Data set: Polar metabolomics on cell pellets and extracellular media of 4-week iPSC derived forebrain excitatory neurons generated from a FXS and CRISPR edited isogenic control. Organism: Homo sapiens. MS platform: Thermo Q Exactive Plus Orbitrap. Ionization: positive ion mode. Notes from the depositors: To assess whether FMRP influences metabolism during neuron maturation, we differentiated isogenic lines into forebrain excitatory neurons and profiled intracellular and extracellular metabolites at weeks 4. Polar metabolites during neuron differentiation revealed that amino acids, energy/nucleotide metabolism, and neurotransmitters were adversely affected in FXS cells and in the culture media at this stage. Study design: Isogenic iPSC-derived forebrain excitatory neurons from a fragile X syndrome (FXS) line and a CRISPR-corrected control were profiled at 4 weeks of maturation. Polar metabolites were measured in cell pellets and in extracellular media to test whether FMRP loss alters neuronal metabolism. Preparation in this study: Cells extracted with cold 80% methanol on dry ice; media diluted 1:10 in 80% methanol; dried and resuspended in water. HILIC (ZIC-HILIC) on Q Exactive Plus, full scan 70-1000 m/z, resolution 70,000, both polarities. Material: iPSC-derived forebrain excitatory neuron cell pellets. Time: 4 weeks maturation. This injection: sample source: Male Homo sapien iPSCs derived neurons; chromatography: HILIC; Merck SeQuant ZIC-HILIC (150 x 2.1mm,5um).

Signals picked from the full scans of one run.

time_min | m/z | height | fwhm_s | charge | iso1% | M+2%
1.96 | 700.528 | 2.4e5 | 10 | - | - | -
1.96 | 308.026 | 2.2e5 | 10 | - | - | -
1.96 | 190.072 | 2.2e5 | 11 | - | - | -
1.96 | 531.441 | 1.9e5 | 9 | - | - | -
1.96 | 860.615 | 1.9e5 | 9 | - | - | -
1.96 | 429.089 | 1.8e5 | 7 | - | - | -
1.96 | 463.332 | 1.6e5 | 6 | - | - | -
1.96 | 763.201 | 1.5e5 | 7 | 3 | 153 | -
1.98 | 718.538 | 8.3e5 | 28 | - | - | -
1.98 | 338.342 | 7.4e5 | 11 | 1 | 26 | -
1.98 | 806.570 | 6.7e5 | 18 | 1 | 55 | -
1.98 | 463.131 | 6.4e5 | 10 | - | - | -
1.98 | 355.070 | 5.8e5 | 13 | - | - | -
1.98 | 716.523 | 5.2e5 | 23 | 1 | 51 | -
1.98 | 747.573 | 5.2e5 | 14 | - | - | -
1.98 | 766.574 | 4.2e5 | 17 | - | - | -
1.98 | 834.218 | 4.2e5 | 9 | - | - | -
1.98 | 87.400 | 4.0e5 | 18 | - | - | -
1.98 | 430.380 | 3.9e5 | 14 | - | - | -
1.98 | 84.397 | 3.9e5 | 14 | - | - | -
1.98 | 798.598 | 3.4e5 | 33 | - | - | -
1.98 | 293.191 | 3.3e5 | 9 | - | - | -
1.98 | 86.952 | 3.2e5 | 20 | - | - | -
1.98 | 248.059 | 3.0e5 | 9 | - | - | -
1.98 | 90.066 | 2.7e5 | 16 | - | - | -
1.98 | 773.588 | 2.2e5 | 13 | - | - | -
1.98 | 84.061 | 2.1e5 | 10 | - | - | -
1.98 | 87.511 | 1.9e5 | 9 | - | - | -
1.98 | 108.056 | 1.8e5 | 50 | - | - | -
1.98 | 89.842 | 1.7e5 | 13 | - | - | -
1.98 | 299.062 | 1.5e5 | 7 | - | - | -
1.98 | 90.178 | 1.3e5 | 7 | - | - | -
1.98 | 761.518 | 1.2e5 | 7 | - | - | -
2.00 | 84.621 | 7.9e5 | 23 | - | - | -
2.00 | 834.601 | 7.2e5 | 17 | 1 | 51 | -
2.00 | 81.506 | 6.8e5 | 11 | - | - | -
2.00 | 539.164 | 5.8e5 | 21 | 1 | 38 | -
2.00 | 742.574 | 4.1e5 | 18 | - | - | -
2.00 | 81.393 | 4.1e5 | 10 | - | - | -
2.00 | 720.553 | 4.0e5 | 27 | - | - | -
2.00 | 794.606 | 3.9e5 | 18 | 1 | 49 | -
2.00 | 768.589 | 3.6e5 | 21 | - | - | -
2.00 | 774.600 | 3.2e5 | 27 | - | - | -
2.00 | 341.175 | 2.8e5 | 7 | - | - | -
2.00 | 87.176 | 2.7e5 | 17 | - | - | -
2.00 | 480.157 | 2.7e5 | 9 | - | - | -
2.00 | 295.227 | 2.5e5 | 11 | - | - | -
2.00 | 84.284 | 2.5e5 | 10 | - | - | -
2.00 | 792.589 | 2.3e5 | 11 | - | - | -
2.00 | 836.218 | 2.2e5 | 10 | - | - | -
2.00 | 81.282 | 2.2e5 | 11 | - | - | -
2.00 | 690.506 | 1.8e5 | 9 | - | - | -
2.00 | 78.615 | 1.6e5 | 6 | - | - | -
2.00 | 84.732 | 1.5e5 | 6 | - | - | -
2.03 | 702.507 | 7.3e5 | 17 | 1 | 56 | -
2.03 | 400.306 | 5.5e5 | 10 | 1 | 32 | -
2.03 | 78.504 | 3.8e5 | 21 | - | - | -
2.03 | 378.212 | 3.2e5 | 9 | - | - | -
2.03 | 344.243 | 2.7e5 | 11 | - | - | -
2.03 | 386.197 | 2.6e5 | 6 | - | - | -
2.05 | 413.176 | 8.4e5 | 7 | - | - | -
2.05 | 746.605 | 8.1e5 | 24 | - | - | -
2.05 | 430.203 | 8.1e5 | 9 | 1 | 33 | -
2.05 | 415.212 | 7.6e5 | 10 | 1 | 28 | -
2.05 | 400.233 | 6.7e5 | 9 | - | - | -
2.05 | 744.589 | 5.8e5 | 18 | 1 | 44 | -
2.05 | 295.191 | 4.1e5 | 16 | - | - | -
2.05 | 147.065 | 3.7e5 | 10 | - | - | -
2.05 | 719.542 | 3.7e5 | 28 | - | - | -
2.05 | 444.332 | 3.5e5 | 10 | - | - | -
2.05 | 362.217 | 3.2e5 | 10 | - | - | -
2.05 | 309.206 | 2.9e5 | 9 | - | - | -
2.05 | 297.243 | 2.5e5 | 9 | - | - | -
2.05 | 386.254 | 2.5e5 | 9 | - | - | -
2.05 | 301.165 | 2.2e5 | 10 | - | - | -
2.05 | 835.221 | 2.2e5 | 11 | - | - | -
2.07 | 111.081 | 6.8e5 | 27 | - | - | -
2.07 | 281.102 | 6.7e5 | 11 | - | - | -
2.07 | 99.045 | 6.5e5 | 9 | - | - | -
2.07 | 177.091 | 6.4e5 | 24 | - | - | -
2.07 | 195.138 | 6.4e5 | 16 | - | - | -
2.07 | 358.222 | 5.2e5 | 9 | - | - | -
2.07 | 249.112 | 5.1e5 | 13 | - | - | -
2.07 | 237.112 | 4.9e5 | 10 | - | - | -
2.07 | 508.181 | 4.8e5 | 11 | - | - | -
2.07 | 385.164 | 4.8e5 | 13 | - | - | -
2.07 | 460.270 | 4.6e5 | 14 | - | - | -
2.07 | 209.154 | 4.5e5 | 18 | - | - | -
2.07 | 320.131 | 4.5e5 | 7 | - | - | -
2.07 | 125.096 | 4.2e5 | 26 | - | - | -
2.07 | 716.559 | 4.0e5 | 17 | - | - | -
2.07 | 325.201 | 3.8e5 | 10 | - | - | -
2.07 | 119.086 | 3.7e5 | 30 | - | - | -
2.07 | 449.349 | 3.6e5 | 16 | - | - | -
2.07 | 132.081 | 3.6e5 | 26 | - | - | -
2.07 | 84.508 | 3.6e5 | 9 | - | - | -
2.07 | 360.238 | 3.6e5 | 11 | - | - | -
2.07 | 181.122 | 3.6e5 | 28 | - | - | -
2.07 | 720.589 | 3.2e5 | 28 | - | - | -
2.07 | 129.055 | 3.0e5 | 7 | - | - | -
